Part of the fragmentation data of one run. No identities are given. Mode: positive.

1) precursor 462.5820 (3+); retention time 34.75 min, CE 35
m/z       Abundance
===================
196.9717  32
397.4793  37
429.8675  246
595.6161  999
643.9130  23

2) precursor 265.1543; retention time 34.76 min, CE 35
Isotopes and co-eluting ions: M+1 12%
m/z       Abundance
===================
118.0038  28
119.9360  999
219.1162  481
247.0947  226
248.0658  38

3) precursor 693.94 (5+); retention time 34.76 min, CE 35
m/z       Abundance
===================
532.4283  109
656.2834  64
665.9034  68
669.3412  152
673.2823  88
683.2761  499
722.6262  130
743.5289  70
747.9335  83
803.8690  259
808.2015  470
812.9178  161
829.5870  127
832.0746  431
836.5443  999
841.0180  116
854.5624  173
1016.6507 104
1918.6990 135
1941.4949 192
1974.8519 91
1993.9545 76

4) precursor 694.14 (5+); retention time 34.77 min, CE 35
m/z       Abundance
===================
532.5199  110
611.9581  109
661.9473  94
666.0623  138
669.4197  109
683.2913  593
684.3113  152
718.3795  91
803.7377  243
804.5382  118
808.2975  614
812.8705  261
829.6374  185
832.0574  475
836.6418  999
840.7841  108
854.4196  171
1920.2472 122
1983.4690 544
1993.8660 377
1996.8561 342
1998.2321 143

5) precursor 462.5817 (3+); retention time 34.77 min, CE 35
m/z       Abundance
===================
196.9715  30
397.4491  52
429.7910  240
595.5834  999

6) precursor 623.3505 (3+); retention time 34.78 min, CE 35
m/z       Abundance
===================
298.1700  59
556.1053  57
556.8432  89
562.3517  339
573.5831  92
574.2519  83
579.6314  133
580.5852  69
612.1788  95
720.2024  50
741.2661  78
776.7507  98
777.7337  282
778.7452  51
784.7763  213
786.2504  999
787.1917  217
833.7057  46
842.7915  164
843.7913  49
868.8163  386
869.8603  82

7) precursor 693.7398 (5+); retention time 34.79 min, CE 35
m/z       Abundance
===================
532.4166  120
665.9962  210
669.4003  92
679.7384  84
683.3285  308
780.2084  69
803.7805  368
808.2065  535
812.8015  181
829.5600  119
832.0876  374
836.5430  999
840.8375  72
854.5670  107
1016.9527 91
1768.5458 101
1950.8370 86
1956.4532 132
1978.6051 104
1983.2719 98
1990.4760 73
1994.8715 114

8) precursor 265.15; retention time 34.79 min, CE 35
m/z       Abundance
===================
117.9383  21
119.9527  999
219.0671  410
247.0159  220
248.0331  37

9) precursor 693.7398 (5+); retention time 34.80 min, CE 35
m/z       Abundance
===================
665.9323  194
673.0429  130
683.3615  557
772.0326  132
803.9031  163
808.0120  309
808.6678  289
812.7497  115
829.5795  168
832.1656  438
836.4798  999
841.1109  134
855.5167  112
1887.7880 267
1899.7775 133
1955.9182 395
1986.6656 117
1988.6705 424
1989.5658 124
1990.9778 204
1995.8684 382
1999.4739 223

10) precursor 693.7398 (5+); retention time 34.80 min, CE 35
m/z       Abundance
===================
647.2073  88
665.8238  147
673.1555  125
683.3380  186
743.3811  77
803.6221  62
804.2726  90
808.2994  295
812.7125  64
832.0714  286
836.4163  408
837.0226  375
841.3863  79
1913.6869 86
1916.7281 96
1932.8900 999
1934.6981 95
1959.7097 229
1974.3889 66
1975.6941 243
1983.0426 215
1989.5208 309

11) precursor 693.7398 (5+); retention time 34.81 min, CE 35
m/z       Abundance
===================
485.6375  163
532.3593  204
665.8455  161
669.3007  165
673.1783  133
683.2274  375
685.0728  150
747.5601  136
771.9421  119
776.5057  136
803.5900  341
808.0043  342
812.5008  118
829.3726  206
831.8809  551
836.3629  999
854.4727  260
855.5978  140
1939.6931 235
1942.8197 273
1990.3401 155
1999.7258 198

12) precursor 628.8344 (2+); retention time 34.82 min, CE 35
m/z       Abundance
===================
316.2358  89
497.9270  116
510.9354  222
519.8381  113
562.4416  206
563.4233  87
567.5468  820
568.3902  69
576.3980  999
603.6838  66
611.0488  155
618.0850  76
619.1369  103
620.0557  478
710.4435  94
716.6146  69
726.6641  59
727.4916  58
803.4198  97
840.4376  91
941.4758  612
942.5543  113

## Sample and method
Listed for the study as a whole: food metagenome, blank sample
Mass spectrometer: LTQ-FT (Thermo Fisher Scientific)
Sample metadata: organism: food metagenome; food: Pork hum
Study: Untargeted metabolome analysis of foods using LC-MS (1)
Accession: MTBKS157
